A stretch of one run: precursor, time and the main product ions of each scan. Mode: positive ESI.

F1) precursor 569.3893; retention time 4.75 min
[86.0496, 999], [325.1976, 404],
[245.1639, 397], [195.0605, 199],
[313.2617, 161], [297.2010, 134],
[184.1064, 130], [87.0521, 92],
[199.1544, 91], [184.0453, 71]

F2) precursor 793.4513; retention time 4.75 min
[793.4516, 999], [646.3802, 211],
[647.3873, 62], [791.4731, 57],
[195.0590, 46], [320.1441, 46],
[86.0490, 36], [337.2575, 34],
[275.1567, 30], [454.7392, 26]

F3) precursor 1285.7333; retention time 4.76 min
[735.3483, 999], [438.2890, 604],
[736.3469, 461], [551.3763, 378],
[892.5235, 328], [325.1994, 243],
[893.5254, 179], [737.3470, 164],
[531.2498, 150], [439.2941, 138]

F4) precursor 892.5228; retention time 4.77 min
[892.5233, 999], [745.4512, 78],
[746.4543, 29], [320.1461, 13],
[438.2896, 10], [747.4562, 8],
[325.1984, 8], [439.2922, 8],
[321.1486, 5]

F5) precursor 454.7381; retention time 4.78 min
[381.2007, 999], [352.6874, 490],
[381.7015, 473], [120.0410, 465],
[454.7380, 423], [353.1892, 176],
[358.1964, 136], [382.2039, 130],
[329.6832, 79], [121.0451, 65]

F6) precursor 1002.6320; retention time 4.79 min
[669.3997, 999], [570.3281, 879],
[758.4486, 870], [388.2133, 705],
[487.2871, 699], [588.3393, 491],
[759.4525, 380], [275.1205, 366],
[670.4011, 358], [687.4114, 350]

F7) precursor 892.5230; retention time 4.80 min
[892.5234, 999], [745.4516, 80],
[746.4521, 25], [320.1467, 18],
[348.2176, 10], [352.2467, 9],
[461.3067, 9], [86.0494, 9],
[747.4552, 8], [325.1966, 7]

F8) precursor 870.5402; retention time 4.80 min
[320.1462, 999], [438.2894, 950],
[325.1979, 790], [439.2928, 243],
[551.3789, 226], [86.0493, 191],
[321.1490, 189], [326.2014, 157],
[155.0484, 121], [297.2011, 99]

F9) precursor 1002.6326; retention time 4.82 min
[999.5659, 999], [669.4000, 709],
[758.4492, 644], [570.3279, 587],
[998.5626, 554], [487.2879, 491],
[388.2130, 471], [1000.5735, 452],
[588.3376, 319], [759.4495, 250]

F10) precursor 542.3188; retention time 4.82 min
[483.2439, 999], [146.9472, 659],
[337.2604, 557], [484.2474, 311],
[542.3193, 271], [104.0639, 179],
[338.2635, 115], [195.0616, 106],
[86.0493, 58], [540.2542, 48]

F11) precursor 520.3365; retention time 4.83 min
[184.0445, 999], [104.0641, 154],
[520.3367, 137], [185.0480, 56],
[124.9611, 49], [86.0492, 37],
[502.3261, 30], [337.2592, 26],
[258.0902, 25]

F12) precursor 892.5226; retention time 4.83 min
[892.5238, 999], [320.1467, 198],
[235.1214, 146], [461.3061, 126],
[348.2163, 119], [745.4514, 61],
[574.3937, 39], [321.1484, 38],
[462.3058, 33], [746.4563, 26]

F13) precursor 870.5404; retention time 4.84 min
[320.1461, 999], [438.2888, 966],
[325.1983, 779], [439.2914, 248],
[321.1483, 213], [86.0496, 209],
[551.3783, 205], [326.2019, 148],
[433.2364, 128], [155.0480, 121]

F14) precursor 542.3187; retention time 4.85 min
[483.2432, 999], [104.0641, 302],
[484.2472, 270], [146.9469, 240],
[337.2597, 185], [542.3191, 163],
[86.0491, 52], [485.2460, 39],
[338.2632, 38], [439.2159, 28]

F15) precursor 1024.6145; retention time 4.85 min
[1024.6150, 999], [520.3347, 88],
[542.3170, 69], [1021.5574, 62],
[1022.5906, 53], [576.3734, 51],
[477.3002, 44], [665.4210, 40],
[86.0481, 38], [1020.5822, 37]

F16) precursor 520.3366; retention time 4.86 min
[184.0444, 999], [104.0640, 197],
[520.3367, 122], [124.9613, 64],
[185.0478, 63], [86.0492, 48],
[337.2612, 27], [502.3250, 25],
[258.0893, 23], [105.0676, 11]

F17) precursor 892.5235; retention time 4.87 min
[892.5228, 999], [320.1460, 102],
[745.4514, 65], [348.2156, 46],
[461.3072, 45], [235.1208, 36],
[464.3080, 28], [746.4569, 25],
[351.2154, 23], [462.3011, 22]

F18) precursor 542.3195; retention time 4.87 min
[483.2434, 999], [146.9474, 303],
[484.2463, 284], [104.0639, 238],
[337.2602, 186], [542.3193, 177],
[86.0484, 77], [338.2653, 50],
[195.0580, 36], [485.2512, 29]

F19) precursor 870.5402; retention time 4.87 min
[320.1458, 999], [438.2895, 828],
[325.1977, 711], [86.0498, 217],
[439.2911, 213], [321.1482, 177],
[551.3765, 153], [326.2006, 152],
[155.0484, 136], [433.2392, 88]

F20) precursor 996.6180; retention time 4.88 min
[996.6214, 999], [927.5546, 89],
[465.2664, 61], [438.2914, 60],
[320.1455, 57], [578.3521, 46],
[669.4013, 40], [994.5640, 40],
[928.5551, 39], [394.2236, 38]

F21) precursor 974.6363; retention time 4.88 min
[641.4028, 999], [360.2153, 950],
[542.3287, 796], [730.4548, 730],
[459.2925, 548], [465.2638, 488],
[543.3311, 440], [659.4184, 393],
[394.2271, 388], [560.3438, 370]

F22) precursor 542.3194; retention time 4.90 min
[483.2430, 999], [146.9468, 453],
[104.0643, 304], [484.2476, 243],
[337.2600, 241], [542.3203, 228],
[195.0608, 89], [338.2646, 59],
[485.2460, 55], [359.2456, 53]

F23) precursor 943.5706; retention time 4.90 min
[943.5704, 999], [796.4965, 45],
[391.1889, 31], [431.2542, 28],
[544.3469, 27], [438.2928, 25],
[281.2034, 24], [797.4999, 20],
[576.3740, 18], [195.0600, 18]

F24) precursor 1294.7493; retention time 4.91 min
[1294.7529, 999], [1291.7161, 317],
[1292.7275, 167], [1290.7085, 155],
[665.4231, 71], [576.3727, 56],
[520.3331, 50], [666.4269, 46],
[518.3160, 38], [577.3836, 34]

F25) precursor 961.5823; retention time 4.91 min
[320.1460, 999], [303.1550, 663],
[529.3349, 660], [959.5554, 607],
[416.2460, 570], [530.3339, 260],
[417.2519, 229], [321.1492, 227],
[449.2665, 209], [475.3224, 182]

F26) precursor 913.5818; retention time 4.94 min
[913.5808, 999], [479.3557, 112],
[366.2661, 81], [320.1455, 51],
[592.4453, 42], [253.1711, 38],
[800.4949, 35], [480.3607, 34],
[367.2683, 28], [295.1825, 27]

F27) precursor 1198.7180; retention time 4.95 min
[1198.7178, 999], [1196.6958, 56],
[1195.6829, 50], [1194.6827, 43],
[666.4288, 23], [665.4205, 22],
[779.5073, 20], [577.3799, 14],
[184.0433, 14], [892.6111, 14]

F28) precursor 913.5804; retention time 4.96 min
[913.5803, 999], [479.3546, 205],
[366.2645, 179], [320.1474, 106],
[253.1706, 92], [592.4411, 80],
[480.3562, 56], [367.2689, 48],
[593.4456, 35], [800.4929, 35]

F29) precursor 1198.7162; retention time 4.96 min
[1198.7206, 999], [1195.6869, 66],
[1196.7001, 52], [1194.6838, 40],
[666.4283, 19], [518.3218, 16],
[577.3839, 14], [394.2583, 13],
[576.3745, 11], [779.5186, 9]

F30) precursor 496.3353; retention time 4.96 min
[184.0445, 999], [496.3350, 122],
[104.0640, 119], [185.0486, 60],
[124.9617, 43], [313.2586, 39],
[86.0504, 24], [478.3295, 16],
[258.0903, 15]

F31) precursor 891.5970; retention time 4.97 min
[477.3013, 999], [295.1848, 743],
[182.0882, 614], [576.3749, 430],
[478.3057, 266], [394.2602, 254],
[647.4113, 213], [296.1865, 143],
[577.3766, 130], [154.0907, 100]

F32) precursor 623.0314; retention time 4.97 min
[623.0331, 999], [540.0040, 806],
[558.0157, 368], [477.9827, 278],
[475.9901, 172], [413.9684, 143],
[393.9575, 133], [455.9789, 117],
[415.9637, 95], [541.0085, 79]

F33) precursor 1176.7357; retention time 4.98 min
[665.4252, 999], [576.3740, 661],
[778.5137, 447], [666.4293, 345],
[594.3830, 332], [477.3008, 317],
[394.2610, 306], [495.3127, 288],
[577.3782, 262], [891.5959, 223]

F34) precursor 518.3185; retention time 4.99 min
[459.2426, 999], [184.0441, 596],
[104.0639, 391], [313.2588, 221],
[460.2467, 221], [146.9470, 188],
[518.3179, 116], [86.0497, 76],
[314.2610, 44], [195.0600, 38]

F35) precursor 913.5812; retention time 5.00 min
[913.5800, 999], [479.3535, 49],
[366.2632, 43], [320.1453, 28],
[800.4921, 27], [801.4935, 17],
[592.4409, 16], [518.3198, 14],
[253.1707, 13], [295.1852, 12]

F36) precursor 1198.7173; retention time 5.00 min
[1198.7178, 999], [1195.6884, 70],
[1194.6831, 36], [1196.6936, 28],
[518.3188, 20], [666.4240, 19],
[665.4266, 16], [577.3738, 16],
[496.3305, 16], [779.5163, 16]

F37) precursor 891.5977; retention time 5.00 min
[477.3009, 999], [295.1851, 799],
[182.0884, 663], [576.3752, 445],
[394.2597, 300], [478.3049, 283],
[647.4132, 224], [577.3777, 142],
[296.1883, 130], [154.0903, 120]

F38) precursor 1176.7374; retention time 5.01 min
[665.4263, 999], [576.3734, 557],
[778.5121, 533], [666.4280, 370],
[594.3841, 367], [394.2603, 316],
[477.3028, 266], [495.3144, 240],
[577.3779, 231], [779.5192, 214]

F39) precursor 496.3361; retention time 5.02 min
[184.0445, 999], [104.0637, 212],
[496.3357, 136], [124.9612, 60],
[313.2584, 54], [185.0473, 49],
[86.0492, 42], [478.3260, 38],
[258.0898, 29], [314.2622, 13]

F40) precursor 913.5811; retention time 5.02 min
[913.5807, 999], [800.4933, 39],
[366.2638, 23], [479.3521, 20],
[320.1443, 19], [182.0886, 15],
[801.4919, 12], [478.3087, 12],
[195.0607, 10], [592.4438, 10]

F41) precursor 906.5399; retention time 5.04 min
[906.5388, 999], [249.1390, 81],
[477.3043, 69], [475.3209, 55],
[320.1467, 55], [295.1848, 47],
[576.3737, 34], [362.2297, 22],
[182.0880, 22], [588.4097, 21]

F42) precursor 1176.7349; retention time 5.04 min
[665.4243, 999], [576.3736, 607],
[778.5084, 446], [594.3849, 357],
[394.2593, 309], [666.4294, 284],
[495.3143, 268], [477.3021, 263],
[295.1846, 253], [779.5159, 246]

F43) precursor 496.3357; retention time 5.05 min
[184.0444, 999], [104.0641, 165],
[496.3357, 104], [185.0481, 75],
[124.9620, 55], [86.0497, 39],
[313.2566, 36], [478.3264, 23],
[258.0905, 18], [195.0593, 16]

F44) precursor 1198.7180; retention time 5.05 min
[1198.7186, 999], [1195.6906, 135],
[1196.6963, 72], [1194.6932, 71],
[666.4266, 33], [577.3794, 15],
[295.1847, 14], [779.5232, 14],
[780.5222, 14], [665.4291, 14]

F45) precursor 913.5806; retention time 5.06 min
[913.5806, 999], [479.3544, 112],
[366.2653, 75], [480.3579, 56],
[253.1715, 49], [911.5513, 41],
[320.1482, 40], [592.4423, 36],
[911.5144, 28], [800.4952, 25]

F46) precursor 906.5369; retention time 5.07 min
[906.5370, 999], [249.1389, 546],
[320.1480, 151], [477.3000, 143],
[475.3234, 141], [295.1860, 91],
[588.4115, 81], [182.0866, 75],
[576.3785, 73], [362.2333, 72]

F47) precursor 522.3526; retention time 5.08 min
[184.0445, 999], [104.0640, 179],
[522.3513, 123], [185.0484, 62],
[124.9608, 57], [86.0495, 37],
[339.2782, 28], [504.3409, 27],
[258.0907, 20]

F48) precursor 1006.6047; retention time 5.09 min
[1006.6041, 999], [893.5180, 22],
[377.1728, 21], [1004.5833, 18],
[571.3334, 17], [576.3734, 14],
[544.3314, 14], [522.3554, 13],
[320.1489, 12], [894.5197, 12]

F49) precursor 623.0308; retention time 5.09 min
[623.0319, 999], [540.0030, 819],
[477.9832, 298], [558.0140, 262],
[393.9614, 151], [475.9879, 151],
[455.9796, 130], [415.9651, 97],
[541.0038, 89], [331.9414, 81]

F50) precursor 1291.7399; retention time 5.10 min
[1291.7416, 999], [544.3325, 67],
[522.3519, 59], [104.0645, 36],
[669.4065, 32], [576.3734, 28],
[759.4440, 27], [1289.7388, 26],
[545.3416, 25], [760.4578, 25]

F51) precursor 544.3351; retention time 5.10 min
[485.2600, 999], [104.0641, 291],
[486.2622, 258], [146.9478, 226],
[544.3351, 149], [339.2773, 120],
[487.2651, 56], [461.1963, 42],
[195.0592, 35], [105.0677, 29]

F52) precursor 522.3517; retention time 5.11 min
[184.0444, 999], [104.0638, 228],
[522.3530, 130], [124.9608, 61],
[185.0480, 43], [86.0494, 38],
[339.2783, 28], [504.3402, 28],
[258.0916, 24], [105.0671, 15]

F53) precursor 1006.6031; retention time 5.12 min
[1006.6035, 999], [893.5170, 29],
[1004.6019, 26], [295.1868, 25],
[195.0613, 23], [377.1671, 22],
[576.3781, 21], [1003.5752, 19],
[519.3470, 18], [575.3850, 16]

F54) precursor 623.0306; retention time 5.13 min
[623.0321, 999], [540.0022, 704],
[477.9843, 303], [558.0132, 278],
[475.9872, 156], [455.9802, 129],
[393.9604, 122], [541.0094, 87],
[415.9633, 84], [413.9713, 83]

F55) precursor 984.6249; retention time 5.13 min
[570.3266, 999], [388.2154, 553],
[275.1199, 419], [669.3972, 418],
[571.3273, 396], [377.1729, 316],
[487.2824, 310], [740.4424, 309],
[670.3984, 262], [981.5720, 209]

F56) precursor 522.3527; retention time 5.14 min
[184.0443, 999], [104.0640, 138],
[522.3502, 102], [124.9603, 61],
[185.0478, 45], [339.2781, 35],
[86.0495, 34], [195.0603, 28],
[504.3380, 21], [460.2466, 17]

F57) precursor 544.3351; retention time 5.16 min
[485.2595, 999], [461.1969, 676],
[146.9465, 234], [486.2648, 209],
[104.0645, 198], [195.0612, 174],
[339.2755, 174], [544.3398, 124],
[462.2046, 79], [340.2742, 58]

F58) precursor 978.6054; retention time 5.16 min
[978.6084, 999], [319.1860, 195],
[263.1930, 54], [975.6025, 48],
[976.5991, 48], [545.3644, 43],
[320.1880, 37], [909.5446, 35],
[865.5175, 29], [377.1723, 28]

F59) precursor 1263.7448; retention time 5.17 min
[1263.7437, 999], [184.0454, 60],
[669.3994, 56], [730.4613, 48],
[522.3387, 46], [1194.7145, 45],
[731.4632, 44], [871.5340, 44],
[758.4494, 43], [544.3246, 41]

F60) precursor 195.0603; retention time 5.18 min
[138.0300, 999], [195.0606, 283],
[110.0295, 221], [123.0035, 129],
[139.0331, 67], [83.0127, 56],
[108.9973, 39], [111.0140, 17],
[68.9927, 16], [111.0325, 11]

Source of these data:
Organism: Pseudomonas fluorescens
Acquired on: impact HD
This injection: extract: 50% methanol in water; time: day 4; material: ground coffee culture extract
Project: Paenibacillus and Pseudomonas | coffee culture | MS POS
